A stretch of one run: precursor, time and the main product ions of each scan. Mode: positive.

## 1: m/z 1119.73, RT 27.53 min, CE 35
777.12	380
792.07	334
810.38	436
896.73	324
958.53	999
962.38	398
1002.04	833
1006.74	245
1054.54	824
1090.43	429

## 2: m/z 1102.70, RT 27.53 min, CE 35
485.27	280
486.29	294
647.28	358
648.27	303
665.21	999
666.23	791
1043.53	141
1044.55	160
1083.60	185
1084.67	519

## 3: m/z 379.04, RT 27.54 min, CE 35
310.00	303
310.97	999

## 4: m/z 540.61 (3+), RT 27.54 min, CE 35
282.10	375
309.96	570
320.26	313
334.69	248
377.91	839
404.99	545
477.96	285
483.53	999
489.23	384
522.09	186

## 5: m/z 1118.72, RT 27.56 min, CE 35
745.23	480
818.28	767
848.84	374
849.45	374
875.20	161
892.19	603
956.04	504
1100.42	999

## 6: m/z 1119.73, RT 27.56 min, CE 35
770.42	810
777.22	288
810.30	966
911.58	302
933.91	758
957.13	764
971.60	365
1020.04	999
1060.02	519
1101.36	835

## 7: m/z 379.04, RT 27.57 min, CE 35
310.04	377
310.95	999

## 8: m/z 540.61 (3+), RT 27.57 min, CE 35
268.03	405
309.98	451
326.99	374
392.93	386
521.84	999
522.61	603
531.26	488
664.38	552
718.95	490
937.92	388

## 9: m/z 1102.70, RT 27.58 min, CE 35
485.30	261
486.23	181
647.36	320
648.33	204
665.28	999
666.26	670
1043.44	156
1044.45	189
1083.65	225
1084.59	420

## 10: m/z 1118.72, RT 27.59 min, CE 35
584.88	999
600.27	176
661.47	380
675.50	324
711.31	377
881.74	828
920.67	301
956.68	443
1098.18	203
1100.78	203

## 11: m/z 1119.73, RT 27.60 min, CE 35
957.34	416
1058.95	305
1097.91	999
1101.61	537

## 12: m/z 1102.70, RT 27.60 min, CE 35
485.28	237
486.20	167
647.24	238
648.31	155
665.29	999
666.30	376
892.42	133
1043.44	138
1083.58	189
1084.50	263

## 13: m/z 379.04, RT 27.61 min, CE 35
310.00	314
310.98	999

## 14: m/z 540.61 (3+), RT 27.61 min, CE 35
206.41	186
377.98	256
439.24	189
459.58	361
498.37	364
509.70	525
521.92	320
522.92	247
680.09	461
736.34	999

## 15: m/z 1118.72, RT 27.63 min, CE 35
695.16	566
775.02	179
779.38	402
859.21	429
946.45	872
953.07	999
1020.16	691

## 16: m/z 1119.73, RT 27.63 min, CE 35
399.16	286
607.30	188
659.03	286
795.15	693
828.46	999
856.95	475
1008.82	385
1075.47	306
1083.82	268
1101.98	594

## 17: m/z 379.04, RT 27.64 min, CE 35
309.98	324
310.98	999

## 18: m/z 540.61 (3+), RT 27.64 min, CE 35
491.20	140
491.92	81
497.67	57
509.65	178
626.46	51
679.95	52
736.58	999

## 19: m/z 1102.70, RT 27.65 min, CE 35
485.25	196
486.28	170
647.26	311
648.33	211
665.31	999
666.30	571
892.39	115
1044.42	196
1083.59	176
1084.62	415

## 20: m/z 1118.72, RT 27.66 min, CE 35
747.18	999
1100.73	223

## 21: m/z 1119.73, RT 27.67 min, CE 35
890.13	260
957.04	468
975.84	339
988.06	999
1042.21	536
1087.60	764
1091.25	349

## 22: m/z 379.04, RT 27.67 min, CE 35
309.97	287
310.97	999

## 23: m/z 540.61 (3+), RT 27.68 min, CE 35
377.84	42
482.57	87
491.44	87
509.91	162
523.44	173
525.13	85
736.73	999

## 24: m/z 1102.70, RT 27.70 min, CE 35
485.29	185
486.23	112
647.28	300
648.37	116
665.26	999
666.39	328
892.39	102
1043.40	131
1083.52	170
1084.64	241

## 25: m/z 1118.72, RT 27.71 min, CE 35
609.25	422
655.44	285
680.11	185
826.42	783
989.62	599
1003.80	229
1030.58	999

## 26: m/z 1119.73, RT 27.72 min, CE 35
759.28	619
957.22	719
962.15	257
962.88	399
1061.73	125
1083.73	999
1084.38	685

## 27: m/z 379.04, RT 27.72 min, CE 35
310.01	315
310.99	999

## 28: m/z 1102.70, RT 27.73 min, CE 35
485.26	316
486.22	248
647.35	273
648.28	360
665.29	945
666.35	999
971.45	174
1044.52	280
1083.85	148
1084.61	493

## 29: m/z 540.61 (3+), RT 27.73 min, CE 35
423.21	260
439.92	147
491.33	281
492.40	144
497.45	241
505.02	186
523.21	157
525.74	729
583.50	246
736.77	999

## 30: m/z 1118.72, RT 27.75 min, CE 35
919.73	622
940.15	999
956.66	615
1091.51	763

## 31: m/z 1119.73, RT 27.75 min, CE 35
322.42	237
422.13	236
431.30	541
462.11	999
648.43	408
760.28	733
963.72	403
1007.28	522
1091.52	306
1101.11	895

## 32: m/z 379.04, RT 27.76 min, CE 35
310.00	312
310.98	999

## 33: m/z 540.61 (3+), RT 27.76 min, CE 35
377.07	244
442.06	218
453.01	176
461.37	446
496.80	324
525.24	272
657.90	182
736.38	999
1164.19	177
1222.78	196

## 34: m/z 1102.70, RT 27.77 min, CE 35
485.28	269
486.31	156
647.32	311
648.43	146
665.30	999
666.29	502
892.41	130
1044.47	118
1083.55	190
1084.53	253

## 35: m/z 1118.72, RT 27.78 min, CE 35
497.28	707
665.39	394
666.94	989
789.88	999
840.65	380
1097.92	244

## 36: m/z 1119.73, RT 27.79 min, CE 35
608.54	623
811.19	681
894.54	566
935.65	582
957.68	999
963.71	475
1038.67	487
1055.55	430
1075.21	645
1087.61	717

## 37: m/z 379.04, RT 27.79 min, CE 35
309.97	297
310.98	999

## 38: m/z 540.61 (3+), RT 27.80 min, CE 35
339.59	518
366.25	430
407.32	308
421.21	492
505.79	272
522.46	776
530.72	374
598.18	299
680.26	609
736.41	999

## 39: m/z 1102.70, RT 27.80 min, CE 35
485.29	250
486.27	242
647.25	315
648.36	221
665.25	999
666.35	696
1043.58	140
1044.51	149
1083.75	189
1084.74	357

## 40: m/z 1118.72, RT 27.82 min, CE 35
549.16	119
602.54	242
665.46	359
841.42	130
1003.71	999
1074.83	80
1100.39	518

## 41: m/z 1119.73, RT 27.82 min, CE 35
668.24	255
835.04	316
891.62	588
939.02	999
971.31	400
1003.59	396
1089.71	595
1091.94	301
1101.58	665
1102.23	837

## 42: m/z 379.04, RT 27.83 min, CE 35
310.00	312
310.99	999

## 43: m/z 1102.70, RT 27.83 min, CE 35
485.32	277
486.27	150
647.31	298
648.30	179
665.24	999
666.33	500
892.35	144
1044.54	131
1083.63	183
1084.66	382

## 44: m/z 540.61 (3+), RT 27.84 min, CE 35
433.65	63
463.21	55
491.46	90
494.50	41
497.59	70
509.68	199
525.50	178
679.76	54
736.49	999
737.47	56

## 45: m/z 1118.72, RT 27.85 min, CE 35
485.41	237
908.29	369
991.95	377
1047.11	355
1100.58	999

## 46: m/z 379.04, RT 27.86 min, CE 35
309.98	298
310.97	999

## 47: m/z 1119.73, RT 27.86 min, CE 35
485.29	592
525.10	356
624.96	390
802.81	442
836.34	237
863.13	372
1088.04	999
1091.64	517
1100.94	713

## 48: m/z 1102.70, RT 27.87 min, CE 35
485.27	254
486.33	154
647.26	281
648.39	175
665.28	999
666.39	469
892.48	127
1044.45	133
1083.60	198
1084.57	262

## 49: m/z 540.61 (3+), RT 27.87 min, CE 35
283.12	220
309.86	324
355.22	290
455.84	194
467.93	415
485.75	281
523.47	999
725.36	603
736.36	838
808.67	406

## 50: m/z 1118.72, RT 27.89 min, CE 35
662.94	254
682.33	349
819.70	999
984.49	192

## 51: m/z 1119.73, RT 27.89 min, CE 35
641.10	505
788.70	213
841.62	999
892.26	532
1032.69	444
1091.26	328
1101.12	435

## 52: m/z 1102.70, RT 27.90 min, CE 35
485.32	346
486.30	160
647.25	370
648.40	215
665.23	999
666.30	448
1043.42	158
1044.49	114
1083.63	205
1084.69	294

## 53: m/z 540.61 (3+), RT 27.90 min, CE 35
184.31	169
300.01	149
308.21	161
310.06	270
408.94	106
513.36	91
523.16	438
678.95	382
736.35	999
879.71	76

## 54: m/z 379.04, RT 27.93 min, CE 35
309.94	297
310.93	999

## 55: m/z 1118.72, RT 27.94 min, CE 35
659.25	725
763.29	464
777.31	392
809.23	999
1006.29	496
1075.60	368
1099.99	629

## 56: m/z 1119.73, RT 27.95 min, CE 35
352.22	314
656.73	449
709.77	546
876.62	313
939.56	416
962.61	128
1055.44	193
1101.34	999

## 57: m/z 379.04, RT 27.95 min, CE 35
309.93	296
310.96	999

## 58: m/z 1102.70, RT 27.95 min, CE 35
485.28	286
486.33	229
647.31	361
648.31	247
665.28	999
666.39	770
892.35	144
1044.49	276
1083.61	198
1084.52	356

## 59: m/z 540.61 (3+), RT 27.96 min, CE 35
310.76	699
323.12	433
324.60	980
382.37	559
421.37	654
426.06	342
484.00	999
524.04	691
718.95	394
736.46	826

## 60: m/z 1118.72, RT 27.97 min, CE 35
667.42	205
684.50	93
912.17	204
1083.24	999
1100.41	77

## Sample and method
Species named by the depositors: Brassica oleracea var. capitata
Acquired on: LTQ-FT (Thermo Fisher Scientific)
Sample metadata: cultivar: YR Seisyun; organism: Brassica oleracea var. capitata; tissue: leaf
Data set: Effect of compost for cabbage metabolites
